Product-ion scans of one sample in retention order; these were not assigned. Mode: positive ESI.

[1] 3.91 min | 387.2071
Intense (50-100%): 285.171 387.207. Moderate (10-50%): 124.997 286.174. Faint (0-10%): 126.000 287.175 327.183 385.190.

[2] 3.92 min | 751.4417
Intense (50-100%): 387.208. Moderate (10-50%): 285.171 388.211. Faint (0-10%): 124.997 286.174 385.191 389.216 401.222.

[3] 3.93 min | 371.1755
Intense (50-100%): 339.148 343.183 353.161 369.195 371.178. Moderate (10-50%): 145.081 157.080 159.096 311.150 338.176.

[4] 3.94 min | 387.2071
Intense (50-100%): 285.171 387.207. Moderate (10-50%): 124.997 286.174. Faint (0-10%): 105.042 121.077 125.998 159.095 327.182 385.191.

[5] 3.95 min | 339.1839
Intense (50-100%): 339.184. Moderate (10-50%): 105.043 107.059 119.062 131.065 133.077 145.079. Faint (0-10%): 143.063 171.096 175.096.

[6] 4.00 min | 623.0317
Intense (50-100%): 540.004 623.032. Moderate (10-50%): 393.964 415.966 455.983 475.990 477.985 558.014. Faint (0-10%): 331.943 413.971.

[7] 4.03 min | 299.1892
Intense (50-100%): 105.043 107.059 119.061 121.077 131.062 133.078 145.079 157.080 159.096 161.075.

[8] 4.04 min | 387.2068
Intense (50-100%): 285.170 387.207. Moderate (10-50%): 124.997 385.192. Faint (0-10%): 119.061 133.078 286.175 355.177 359.178 385.233.

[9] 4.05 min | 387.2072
Intense (50-100%): 285.171 387.207. Moderate (10-50%): 124.997 286.173 385.193. Faint (0-10%): 93.042 105.044 157.081 327.183 355.178.

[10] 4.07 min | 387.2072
Intense (50-100%): 285.171 387.207. Moderate (10-50%): 124.997 286.174. Faint (0-10%): 131.062 145.079 287.180 327.181 385.189 385.223.

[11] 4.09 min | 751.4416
Intense (50-100%): 387.207. Moderate (10-50%): 285.171 388.211. Faint (0-10%): 124.997 286.175 389.214 401.188 401.224 403.202 405.189.

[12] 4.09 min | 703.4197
Intense (50-100%): 343.216 387.207. Moderate (10-50%): 285.171 341.200 355.180 357.196 371.176 388.211. Faint (0-10%): 344.219 356.184.

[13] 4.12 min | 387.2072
Intense (50-100%): 387.207. Moderate (10-50%): 124.996 285.171. Faint (0-10%): 133.077 286.175 325.168 327.187 327.220 385.192 385.225.

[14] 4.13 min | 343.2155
Intense (50-100%): 343.216. Moderate (10-50%): 341.199. Faint (0-10%): 105.043 107.060 119.061 131.062 133.078 145.080 149.075 159.096.

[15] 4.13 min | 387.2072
Intense (50-100%): 387.208. Moderate (10-50%): 124.997 285.171. Faint (0-10%): 203.088 273.134 286.174 327.182 355.179 370.203 385.192.

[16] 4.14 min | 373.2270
Intense (50-100%): 373.228. Moderate (10-50%): 371.211. Faint (0-10%): 105.043 119.061 145.079 157.081 159.097 209.117 315.182 339.146.

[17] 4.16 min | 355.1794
Intense (50-100%): 355.179. Faint (0-10%): 91.026 93.042 105.044 107.059 119.062 149.075 157.080 159.097 353.162.

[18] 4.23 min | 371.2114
Intense (50-100%): 371.211. Faint (0-10%): 91.026 93.041 105.044 107.059 121.077 133.078 157.080 217.104 369.195.

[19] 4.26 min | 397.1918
Intense (50-100%): 337.168 397.191. Moderate (10-50%): 338.172 355.179. Faint (0-10%): 119.060 165.034 167.050 256.091 339.180 356.183.

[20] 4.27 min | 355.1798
Intense (50-100%): 355.180. Moderate (10-50%): 133.075 173.036 213.071 256.093 309.135 323.155 339.185 353.161. Faint (0-10%): 81.040.

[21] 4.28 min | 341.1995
Intense (50-100%): 341.199. Faint (0-10%): 93.042 119.062 149.074 159.061 159.095 161.075 171.097 185.114 339.184.

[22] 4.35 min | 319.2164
Intense (50-100%): 105.043 107.059 119.060 121.077 133.078 145.079 147.095 157.080 159.096 171.097.

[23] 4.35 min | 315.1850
Intense (50-100%): 105.043 107.060 119.061 131.062 133.078 143.063 145.079 157.080 159.096 171.097.

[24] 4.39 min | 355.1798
Intense (50-100%): 355.180. Faint (0-10%): 91.026 105.043 119.060 131.064 145.044 145.077 163.091 187.059 353.167.

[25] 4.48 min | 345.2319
Intense (50-100%): 107.060 119.061 133.077 145.079 157.080 159.096 343.215 345.230. Moderate (10-50%): 105.044 169.082.

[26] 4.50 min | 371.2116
Intense (50-100%): 371.211. Moderate (10-50%): 369.195. Faint (0-10%): 105.043 107.059 131.062 133.077 145.079 157.080 159.096 183.098.

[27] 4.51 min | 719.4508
Intense (50-100%): 371.212. Moderate (10-50%): 369.195 372.215. Faint (0-10%): 355.179 370.202 373.220 385.228 387.207 389.222 399.208.

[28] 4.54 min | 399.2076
Intense (50-100%): 399.208. Moderate (10-50%): 119.062 157.080 159.097 300.278 337.166 339.183 340.187 341.199 397.192.

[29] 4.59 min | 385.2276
Intense (50-100%): 107.059 325.204 341.200. Moderate (10-50%): 105.044 119.061 133.078 145.079 159.095 327.183 385.227.

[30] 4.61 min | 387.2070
Intense (50-100%): 341.199. Moderate (10-50%): 283.155 327.183 342.203 370.203. Faint (0-10%): 219.083 275.112 355.179 369.195 387.206.

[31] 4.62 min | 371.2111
Intense (50-100%): 371.211. Moderate (10-50%): 369.195. Faint (0-10%): 133.078 149.073 159.095 171.096 299.150 311.188 327.182 341.201.

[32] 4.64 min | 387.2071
Intense (50-100%): 287.149 341.200. Moderate (10-50%): 217.104 283.155 327.183 342.203 355.178 369.194 385.228 387.208.

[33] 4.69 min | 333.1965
Intense (50-100%): 165.070. Moderate (10-50%): 137.073 149.074 177.072 189.072 203.089. Faint (0-10%): 166.074 191.089 205.105 283.158.

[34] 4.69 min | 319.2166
Intense (50-100%): 105.043 107.059 119.061 121.077 133.078 145.079 147.095 157.080 159.095 227.164.

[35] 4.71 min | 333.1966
Intense (50-100%): 165.071. Moderate (10-50%): 137.074 149.074 166.075 177.072 189.073 203.089. Faint (0-10%): 107.059 119.061 191.089.

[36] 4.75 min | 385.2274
Intense (50-100%): 107.060 325.204. Moderate (10-50%): 79.024 105.043 133.078 145.079 147.094 159.096 326.207 385.226.

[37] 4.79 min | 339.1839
Intense (50-100%): 339.184. Faint (0-10%): 105.043 107.059 119.062 121.076 143.063 145.080 163.092 175.090 337.166.

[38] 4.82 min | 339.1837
Intense (50-100%): 339.184. Faint (0-10%): 81.040 107.058 119.063 131.062 133.080 143.064 157.081 173.112 337.169.

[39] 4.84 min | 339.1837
Intense (50-100%): 339.184. Faint (0-10%): 81.041 105.046 109.078 119.062 131.061 133.077 145.078 147.098 159.096.

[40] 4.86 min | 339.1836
Intense (50-100%): 339.184. Faint (0-10%): 81.040 105.043 121.074 131.063 133.076 135.094 145.079 171.095 323.187.

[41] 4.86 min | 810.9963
Intense (50-100%): 652.389 652.891. Moderate (10-50%): 373.161 494.284 494.785 495.289 503.289 653.393 653.894 671.364.

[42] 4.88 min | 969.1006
Intense (50-100%): 339.184. Moderate (10-50%): 340.188 357.195 652.389 652.891 653.392. Faint (0-10%): 494.284 494.786 653.894 655.397.

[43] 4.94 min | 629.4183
Intense (50-100%): 313.203. Moderate (10-50%): 311.188 314.207 341.199. Faint (0-10%): 281.176 299.190 312.192 317.201 339.184 342.202.

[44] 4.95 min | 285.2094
Intense (50-100%): 105.043 107.059 119.061 131.062 133.078 145.079 157.081 159.096 173.113 285.209.

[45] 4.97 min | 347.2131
Intense (50-100%): 93.042 105.043 107.060 119.062 133.077 145.079 147.095 157.081 159.096 171.097.

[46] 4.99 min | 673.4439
Intense (50-100%): 357.232. Moderate (10-50%): 355.180 355.216 358.235. Faint (0-10%): 339.183 341.200 356.219 359.211 359.245 369.195.

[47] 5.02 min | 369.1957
Intense (50-100%): 369.196. Faint (0-10%): 81.041 105.044 107.059 117.046 119.059 133.077 147.095 159.098 341.167.

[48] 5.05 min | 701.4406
Intense (50-100%): 385.228. Moderate (10-50%): 339.184 386.231. Faint (0-10%): 325.205 340.188 341.195 357.195 383.212 387.235.

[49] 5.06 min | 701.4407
Intense (50-100%): 339.184 385.228. Moderate (10-50%): 340.187 386.231. Faint (0-10%): 325.204 341.193 357.195 383.212 387.234.

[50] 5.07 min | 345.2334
Intense (50-100%): 105.043 107.059 119.061 133.078 145.079 147.095 157.080 159.096 169.081 183.097.

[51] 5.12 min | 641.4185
Intense (50-100%): 325.204 339.183. Moderate (10-50%): 326.208 340.186. Faint (0-10%): 323.189 327.217 341.198 357.194 502.495 520.504.

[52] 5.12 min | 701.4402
Intense (50-100%): 385.227. Moderate (10-50%): 339.184 383.211 386.231. Faint (0-10%): 325.204 340.188 341.199 371.211 387.239 389.258.

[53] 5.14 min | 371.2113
Intense (50-100%): 371.211. Moderate (10-50%): 369.196. Faint (0-10%): 105.043 119.060 135.056 147.096 149.076 159.096 203.052 311.185.

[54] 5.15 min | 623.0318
Intense (50-100%): 540.003 623.033. Moderate (10-50%): 393.965 413.971 415.965 455.982 475.990 477.986 558.015. Faint (0-10%): 541.006.

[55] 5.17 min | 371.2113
Intense (50-100%): 371.212. Moderate (10-50%): 369.196. Faint (0-10%): 91.029 105.044 109.075 157.079 159.096 165.072 171.097 311.189.

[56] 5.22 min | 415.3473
Intense (50-100%): 115.061. Moderate (10-50%): 70.034 116.045 133.075 379.324 380.311 398.321. Faint (0-10%): 116.065 361.312 397.336.

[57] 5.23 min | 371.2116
Intense (50-100%): 369.195 371.210. Faint (0-10%): 109.074 119.059 131.063 157.080 169.081 197.115 311.190 339.184.

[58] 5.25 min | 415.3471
Intense (50-100%): 115.062. Moderate (10-50%): 70.034 116.046 133.075 353.198 413.222. Faint (0-10%): 105.043 141.044 379.326 380.306.

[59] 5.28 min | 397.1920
Intense (50-100%): 397.191. Moderate (10-50%): 327.219. Faint (0-10%): 107.059 121.078 147.095 227.084 328.222 337.172 339.182 367.213.

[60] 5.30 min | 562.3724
Intense (50-100%): 104.081 562.372. Moderate (10-50%): 132.078. Faint (0-10%): 72.998 86.068 105.084 133.081 178.089 179.091 252.130.

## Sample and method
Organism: Lobophytum sp.
Mass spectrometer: maXis
Study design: Extracts of soft corals of the genus Lobophytum collected at Sabang Island were profiled by LC-MS/MS for diterpenes (cembranoids) and analysed by molecular networking.
Sample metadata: material: soft coral extract
Title: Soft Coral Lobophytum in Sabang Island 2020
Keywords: Soft Coral, Diterpene, Cembranoids
